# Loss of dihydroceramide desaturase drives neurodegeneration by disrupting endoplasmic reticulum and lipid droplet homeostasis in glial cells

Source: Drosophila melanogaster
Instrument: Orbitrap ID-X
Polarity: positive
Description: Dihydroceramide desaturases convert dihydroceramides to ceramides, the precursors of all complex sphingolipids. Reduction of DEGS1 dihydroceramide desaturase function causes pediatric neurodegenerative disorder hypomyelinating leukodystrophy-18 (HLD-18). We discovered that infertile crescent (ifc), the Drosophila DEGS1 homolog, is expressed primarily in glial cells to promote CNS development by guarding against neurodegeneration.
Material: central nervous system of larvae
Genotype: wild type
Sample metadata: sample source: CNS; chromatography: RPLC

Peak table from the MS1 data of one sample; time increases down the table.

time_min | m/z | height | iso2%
16.31 | 440.863 | 7.3e4 | -
16.31 | 885.489 | 3.1e4 | -
16.31 | 816.485 | 3.0e4 | -
16.31 | 239.225 | 2.7e4 | -
16.32 | 726.543 | 5.5e4 | -
16.32 | 814.559 | 4.0e4 | -
16.32 | 224.907 | 3.2e4 | -
16.32 | 434.855 | 2.5e4 | -
16.32 | 412.872 | 2.4e4 | -
16.33 | 752.603 | 1.2e5 | 16
16.33 | 731.507 | 8.2e4 | -
16.33 | 780.635 | 2.8e4 | -
16.33 | 433.358 | 3.1e4 | -
16.33 | 434.846 | 3.1e4 | -
16.33 | 929.453 | 2.7e4 | -
16.34 | 277.927 | 2.7e4 | -
16.34 | 907.471 | 2.5e4 | -
16.35 | 242.917 | 1.4e5 | -
16.35 | 462.845 | 4.8e4 | -
16.35 | 412.864 | 2.9e4 | -
16.35 | 406.855 | 2.5e4 | -
16.36 | 321.878 | 2.7e4 | -
16.37 | 726.504 | 6.8e4 | 13
16.37 | 748.486 | 2.8e4 | -
16.41 | 305.912 | 3.1e4 | -
16.43 | 536.507 | 3.0e4 | -
16.43 | 1006.429 | 6.3e4 | -
16.44 | 962.466 | 1.4e5 | 13
16.44 | 540.535 | 1.4e5 | -
16.44 | 756.552 | 1.1e5 | -
16.44 | 826.491 | 7.4e4 | -
16.44 | 854.489 | 6.6e4 | -
16.44 | 602.523 | 5.9e4 | -
16.44 | 802.476 | 5.4e4 | -
16.44 | 978.432 | 5.2e4 | -
16.44 | 580.494 | 3.3e4 | -
16.44 | 1091.407 | 3.0e4 | -
16.44 | 887.454 | 3.0e4 | -
16.45 | 829.643 | 1.7e5 | 17
16.45 | 871.479 | 1.7e5 | 14
16.45 | 940.484 | 1.6e5 | 15
16.45 | 984.447 | 1.2e5 | 16
16.45 | 848.472 | 7.7e4 | -
16.45 | 865.463 | 5.1e4 | -
16.45 | 844.460 | 3.6e4 | -
16.45 | 515.424 | 2.7e4 | -
16.45 | 843.658 | 1.8e5 | -
16.45 | 1484.068 | 1.2e5 | 47
16.45 | 918.502 | 8.8e4 | 13
16.45 | 780.493 | 6.6e4 | -
16.45 | 787.596 | 6.5e4 | -
16.45 | 844.484 | 3.0e4 | -
16.46 | 601.519 | 1.6e5 | -
16.46 | 849.497 | 8.6e4 | 17
16.46 | 956.454 | 5.6e4 | -
16.46 | 855.493 | 3.7e4 | -
16.46 | 803.479 | 2.7e4 | -
16.46 | 916.460 | 2.6e4 | -
16.47 | 933.450 | 3.3e4 | -
16.47 | 1000.414 | 3.5e4 | -
16.47 | 845.665 | 2.9e4 | -
16.47 | 929.438 | 2.6e4 | -
16.48 | 843.481 | 4.6e4 | -
16.49 | 744.589 | 2.7e4 | -
16.50 | 752.640 | 4.1e4 | -
16.50 | 619.513 | 4.0e4 | -
16.50 | 687.517 | 3.0e4 | -
16.50 | 559.894 | 2.5e4 | -
16.51 | 710.593 | 1.5e5 | 12
16.51 | 818.279 | 5.1e4 | 48
16.51 | 688.587 | 3.4e4 | -
16.52 | 618.510 | 8.1e4 | -
16.52 | 646.540 | 7.9e4 | -
16.53 | 790.248 | 1.4e5 | 51
16.53 | 623.465 | 4.2e4 | -
16.53 | 817.259 | 6.0e4 | 43
16.55 | 882.606 | 1.4e5 | 18
16.55 | 605.550 | 3.7e4 | -
16.55 | 647.544 | 3.7e4 | -
16.55 | 556.530 | 2.8e4 | -
16.55 | 887.562 | 5.8e4 | -
16.55 | 865.580 | 4.2e4 | -
16.56 | 910.637 | 3.8e4 | -
16.58 | 760.625 | 8.3e4 | -
16.58 | 665.583 | 7.6e4 | -
16.59 | 1193.804 | 4.4e4 | -
16.59 | 785.575 | 3.8e4 | -
16.60 | 861.705 | 9.5e4 | -
16.60 | 627.438 | 5.7e4 | -
16.60 | 1003.497 | 4.9e4 | -
16.60 | 771.575 | 4.8e4 | -
16.60 | 666.586 | 3.7e4 | -
16.60 | 652.624 | 3.7e4 | -
16.60 | 399.770 | 3.2e4 | -
16.61 | 676.528 | 1.6e5 | -
16.61 | 611.465 | 1.1e5 | -
16.61 | 766.638 | 6.5e4 | -
16.61 | 1220.833 | 6.0e4 | 34
16.61 | 952.522 | 5.7e4 | -
16.61 | 912.525 | 5.5e4 | -
16.61 | 634.541 | 5.4e4 | -
16.61 | 764.543 | 3.9e4 | -
16.61 | 936.547 | 3.5e4 | -
16.61 | 1162.355 | 3.0e4 | -
16.61 | 779.559 | 3.0e4 | -
16.61 | 919.486 | 2.5e4 | -
16.61 | 847.690 | 1.1e5 | -
16.61 | 869.551 | 6.2e4 | -
16.61 | 891.623 | 3.8e4 | -
16.61 | 834.509 | 3.6e4 | -
16.61 | 935.018 | 2.4e4 | -
16.62 | 818.638 | 1.6e5 | 11
16.62 | 804.622 | 1.4e5 | 14
16.62 | 862.709 | 5.2e4 | -
16.62 | 883.518 | 4.9e4 | -
16.62 | 918.542 | 4.0e4 | -
16.62 | 880.540 | 3.7e4 | -
16.62 | 698.509 | 3.1e4 | -
16.62 | 890.024 | 2.7e4 | -
16.62 | 1178.458 | 2.6e4 | -
16.63 | 798.541 | 1.3e5 | -
16.63 | 783.068 | 1.2e5 | -
16.63 | 844.537 | 1.0e5 | -
16.63 | 840.525 | 9.8e4 | 36
16.63 | 772.077 | 5.2e4 | -
16.63 | 974.497 | 4.9e4 | -
16.63 | 925.503 | 4.4e4 | -
16.63 | 850.554 | 1.8e5 | -
16.63 | 861.527 | 5.5e4 | -
16.63 | 890.620 | 4.8e4 | -
16.63 | 1192.801 | 4.7e4 | -
16.63 | 1087.472 | 4.7e4 | -
16.63 | 996.479 | 4.4e4 | -
16.63 | 969.294 | 3.6e4 | -
16.63 | 929.514 | 3.5e4 | -
16.63 | 1162.856 | 3.3e4 | -
16.63 | 893.033 | 3.3e4 | -
16.63 | 1156.476 | 3.1e4 | -
16.63 | 946.505 | 3.0e4 | -
16.63 | 913.529 | 2.9e4 | -
16.63 | 908.512 | 2.6e4 | -
16.64 | 965.296 | 1.6e5 | 75
16.64 | 765.635 | 1.4e5 | -
16.64 | 881.540 | 5.9e4 | -
16.64 | 902.520 | 3.2e4 | -
16.64 | 500.483 | 3.2e4 | -
16.64 | 889.522 | 2.8e4 | -
16.64 | 1002.494 | 1.0e5 | -
16.64 | 558.486 | 6.9e4 | -
16.64 | 659.492 | 2.6e4 | -
16.65 | 928.267 | 1.6e5 | -
16.65 | 935.531 | 2.9e4 | -
16.66 | 787.602 | 6.3e4 | -
16.66 | 383.321 | 2.8e4 | -
16.66 | 739.509 | 1.6e5 | -
16.66 | 488.358 | 1.5e5 | -
16.66 | 832.505 | 1.5e5 | -
16.66 | 892.541 | 1.5e5 | 17
16.66 | 836.594 | 1.4e5 | -
16.66 | 880.620 | 1.4e5 | -
16.66 | 788.479 | 1.2e5 | -
16.66 | 659.513 | 1.1e5 | -
16.66 | 705.521 | 1.1e5 | -
16.66 | 876.531 | 1.0e5 | -
16.66 | 744.453 | 1.0e5 | -
16.66 | 980.594 | 9.4e4 | -
16.66 | 924.646 | 9.3e4 | -
16.66 | 512.416 | 9.2e4 | -
16.66 | 656.401 | 9.1e4 | -
16.66 | 752.519 | 9.1e4 | -
16.66 | 360.363 | 8.6e4 | -
16.66 | 810.557 | 8.6e4 | -
16.66 | 722.505 | 8.2e4 | -
16.66 | 661.493 | 8.2e4 | -
16.66 | 1024.620 | 8.0e4 | -
16.66 | 515.367 | 8.0e4 | -
16.66 | 746.567 | 7.9e4 | -
16.66 | 537.380 | 7.9e4 | -
16.66 | 559.393 | 7.8e4 | -
16.66 | 658.510 | 7.7e4 | -
16.66 | 920.557 | 7.7e4 | -
16.66 | 298.347 | 7.7e4 | -
16.66 | 805.492 | 7.6e4 | -
16.66 | 952.578 | 7.4e4 | -
16.66 | 493.353 | 7.3e4 | -
16.66 | 854.583 | 7.3e4 | -
16.66 | 689.494 | 7.1e4 | -
16.66 | 637.468 | 7.1e4 | -
16.66 | 937.572 | 7.1e4 | -
16.66 | 772.583 | 6.9e4 | -
16.66 | 968.672 | 6.9e4 | -
16.66 | 908.552 | 6.8e4 | -
16.66 | 603.419 | 6.8e4 | -
16.66 | 786.502 | 6.7e4 | -
16.66 | 996.604 | 6.7e4 | -
16.66 | 358.368 | 6.6e4 | -
16.66 | 1012.699 | 6.2e4 | -
16.66 | 581.406 | 6.2e4 | -
16.66 | 625.432 | 6.2e4 | -
16.66 | 678.479 | 6.0e4 | -
16.66 | 760.487 | 5.9e4 | -
16.66 | 609.380 | 5.8e4 | -
16.66 | 615.455 | 5.8e4 | -
16.66 | 864.525 | 5.8e4 | -
16.66 | 522.597 | 5.7e4 | -
16.66 | 964.584 | 5.6e4 | -
16.66 | 820.500 | 5.5e4 | -
16.66 | 681.495 | 5.4e4 | -
16.66 | 1068.646 | 5.4e4 | -
16.66 | 557.348 | 5.1e4 | -
16.66 | 852.560 | 5.1e4 | -
16.66 | 440.410 | 5.0e4 | -
16.66 | 593.442 | 4.9e4 | -
16.66 | 521.327 | 4.8e4 | -
16.66 | 513.322 | 4.7e4 | -
16.66 | 587.366 | 4.7e4 | -
16.66 | 904.693 | 4.6e4 | -
16.66 | 672.525 | 4.6e4 | -
16.66 | 647.445 | 4.6e4 | -
16.66 | 948.718 | 4.5e4 | -
16.66 | 639.611 | 4.5e4 | -
16.66 | 776.473 | 4.4e4 | -
16.66 | 535.335 | 4.4e4 | -
16.66 | 942.636 | 4.4e4 | -
16.66 | 1040.630 | 4.4e4 | -
16.66 | 565.353 | 4.4e4 | -
16.66 | 701.430 | 4.2e4 | -
16.66 | 631.392 | 4.2e4 | -
16.66 | 817.643 | 4.2e4 | -
16.66 | 1056.725 | 4.0e4 | -
16.66 | 1008.609 | 4.0e4 | -
16.66 | 491.309 | 4.0e4 | -
16.66 | 860.667 | 3.9e4 | -
16.66 | 549.416 | 3.9e4 | -
16.66 | 816.641 | 3.8e4 | -
16.66 | 571.429 | 3.8e4 | -
16.66 | 1112.672 | 3.8e4 | -
16.66 | 1036.772 | 3.8e4 | -
16.66 | 628.384 | 3.6e4 | -
16.66 | 764.574 | 3.6e4 | -
16.66 | 568.348 | 3.4e4 | -
16.66 | 579.361 | 3.4e4 | -
16.66 | 1084.656 | 3.4e4 | -
16.66 | 688.521 | 3.3e4 | -
16.66 | 986.662 | 3.2e4 | -
16.66 | 469.296 | 3.1e4 | -
16.66 | 728.588 | 3.1e4 | -
16.66 | 459.249 | 3.1e4 | -
16.66 | 483.408 | 3.1e4 | -
16.66 | 322.210 | 3.1e4 | -
16.66 | 652.412 | 3.0e4 | -
16.66 | 866.530 | 2.8e4 | -
16.66 | 305.303 | 2.8e4 | -
16.66 | 497.424 | 2.8e4 | -
16.66 | 400.379 | 2.7e4 | -
16.66 | 767.535 | 2.6e4 | -
16.66 | 663.454 | 2.6e4 | -
16.66 | 543.842 | 2.6e4 | -
16.66 | 610.577 | 2.5e4 | -
16.67 | 584.473 | 6.6e4 | -
16.67 | 471.340 | 5.0e4 | -
16.67 | 898.609 | 4.4e4 | -
16.67 | 623.608 | 4.2e4 | -
16.67 | 750.559 | 4.0e4 | -
16.67 | 436.400 | 3.3e4 | -
16.67 | 449.327 | 3.3e4 | -
16.67 | 510.436 | 3.1e4 | -
16.67 | 527.435 | 3.1e4 | -
16.67 | 992.745 | 2.9e4 | -
16.67 | 485.388 | 2.8e4 | -
16.67 | 283.175 | 2.7e4 | -
16.67 | 930.225 | 2.7e4 | -
16.67 | 416.215 | 2.6e4 | -
16.67 | 480.426 | 2.5e4 | -
16.67 | 930.266 | 2.4e4 | -
16.68 | 954.278 | 1.1e5 | 22
16.68 | 418.881 | 9.9e4 | -
16.68 | 264.899 | 5.2e4 | -
16.68 | 713.533 | 3.7e4 | -
16.68 | 571.461 | 3.6e4 | -
16.68 | 714.542 | 3.3e4 | -
16.68 | 380.337 | 2.6e4 | -
16.68 | 760.201 | 2.5e4 | -
16.68 | 736.609 | 1.5e5 | -
16.68 | 396.899 | 8.1e4 | -
16.68 | 352.935 | 5.5e4 | -
16.68 | 778.655 | 3.2e4 | -
16.68 | 594.845 | 2.8e4 | -
16.69 | 274.976 | 3.0e4 | -
16.69 | 208.181 | 2.5e4 | -
16.70 | 572.863 | 3.2e4 | -
16.70 | 374.917 | 4.5e4 | -
16.70 | 422.384 | 3.7e4 | -
16.72 | 708.512 | 5.2e4 | -
16.72 | 462.845 | 4.8e4 | -
16.73 | 440.863 | 8.8e4 | -
16.73 | 304.888 | 3.8e4 | -
16.74 | 288.922 | 4.2e4 | -
16.74 | 506.470 | 3.7e4 | -
16.74 | 313.120 | 2.5e4 | -
16.74 | 1032.469 | 3.6e4 | -
16.74 | 709.515 | 3.1e4 | -
16.75 | 576.499 | 5.1e4 | -
16.75 | 1054.450 | 3.3e4 | -
16.76 | 605.550 | 9.4e4 | -
16.76 | 1010.486 | 5.9e4 | -
16.76 | 786.635 | 5.5e4 | -
16.76 | 877.664 | 5.2e4 | -
16.76 | 877.573 | 4.1e4 | -
16.76 | 694.496 | 3.8e4 | -
16.76 | 828.508 | 6.1e4 | -
16.76 | 870.553 | 4.1e4 | -
16.76 | 1026.455 | 2.5e4 | -
16.77 | 941.482 | 4.6e4 | -
16.77 | 935.466 | 3.4e4 | -
16.77 | 505.449 | 3.1e4 | -
16.77 | 565.353 | 3.0e4 | -
16.77 | 559.894 | 2.8e4 | -
16.78 | 893.560 | 1.3e5 | -
16.78 | 984.546 | 9.9e4 | -
16.78 | 988.504 | 5.9e4 | -
16.78 | 891.679 | 4.9e4 | -
16.78 | 856.504 | 4.6e4 | -
16.78 | 253.239 | 4.2e4 | -
16.78 | 825.559 | 2.9e4 | -
16.78 | 845.657 | 2.7e4 | -
16.78 | 553.639 | 2.6e4 | -
16.78 | 513.419 | 2.5e4 | -
16.78 | 1006.528 | 7.6e4 | -
16.78 | 715.508 | 6.1e4 | -
16.78 | 1028.510 | 5.5e4 | -
16.78 | 919.500 | 5.4e4 | -
16.78 | 873.705 | 5.0e4 | -
16.78 | 966.523 | 3.8e4 | -
16.78 | 850.491 | 2.9e4 | -
16.78 | 239.149 | 2.8e4 | -
16.80 | 876.570 | 6.8e4 | -
16.80 | 748.585 | 5.5e4 | -
16.80 | 866.540 | 4.2e4 | -
16.80 | 714.505 | 1.4e5 | -
16.80 | 1201.778 | 7.3e4 | -
16.80 | 985.549 | 5.1e4 | -
16.80 | 887.721 | 4.5e4 | -
16.80 | 691.598 | 4.5e4 | -
16.80 | 978.537 | 2.5e4 | -
16.81 | 736.486 | 4.6e4 | -
16.81 | 895.567 | 2.6e4 | -
16.81 | 780.573 | 2.5e4 | -
16.81 | 1279.914 | 8.6e4 | 21
16.81 | 562.532 | 5.0e4 | -
16.81 | 1250.878 | 3.5e4 | -
16.81 | 551.503 | 3.0e4 | -
16.83 | 1306.892 | 4.3e4 | -
16.83 | 408.368 | 2.8e4 | -
16.83 | 1264.895 | 1.8e5 | -
16.83 | 1278.910 | 9.5e4 | -
16.83 | 816.575 | 4.8e4 | -
16.83 | 1251.883 | 3.9e4 | -
16.83 | 766.553 | 2.6e4 | -
16.83 | 543.842 | 2.5e4 | -
16.83 | 1029.512 | 2.5e4 | -
16.84 | 749.588 | 3.5e4 | -
16.84 | 1267.904 | 2.9e4 | -
16.85 | 674.547 | 5.7e4 | -
16.85 | 790.502 | 4.0e4 | -
16.85 | 586.438 | 4.9e4 | -
16.85 | 466.410 | 3.8e4 | -
16.85 | 425.215 | 3.1e4 | -
16.85 | 947.435 | 3.1e4 | -
16.85 | 488.358 | 2.7e4 | -
16.85 | 801.081 | 2.6e4 | -
16.86 | 728.265 | 5.6e4 | -
16.86 | 749.497 | 3.9e4 | -
16.86 | 515.868 | 2.6e4 | -
16.87 | 887.505 | 1.4e5 | 14
16.87 | 818.501 | 1.3e5 | -
16.87 | 692.569 | 1.3e5 | -
16.87 | 673.543 | 1.2e5 | -
16.87 | 687.559 | 1.1e5 | -
16.87 | 776.664 | 1.1e5 | 15
16.87 | 909.487 | 1.1e5 | -
16.87 | 790.679 | 9.0e4 | -
16.87 | 931.468 | 8.1e4 | -
16.87 | 795.493 | 6.3e4 | -
16.87 | 801.510 | 5.3e4 | -
16.87 | 925.452 | 4.5e4 | -
16.87 | 774.515 | 3.9e4 | -
16.87 | 903.475 | 3.9e4 | -
16.87 | 1400.092 | 3.8e4 | -
16.87 | 1378.110 | 8.1e4 | 39
16.87 | 812.484 | 4.9e4 | -
16.87 | 953.450 | 4.3e4 | -
16.87 | 791.482 | 3.4e4 | -
16.87 | 1422.073 | 3.3e4 | -
16.88 | 631.496 | 5.9e4 | -
16.88 | 727.515 | 5.1e4 | -
16.88 | 796.519 | 3.7e4 | -
16.88 | 730.263 | 2.5e4 | -
16.88 | 773.512 | 9.3e4 | -
16.88 | 637.480 | 8.9e4 | -
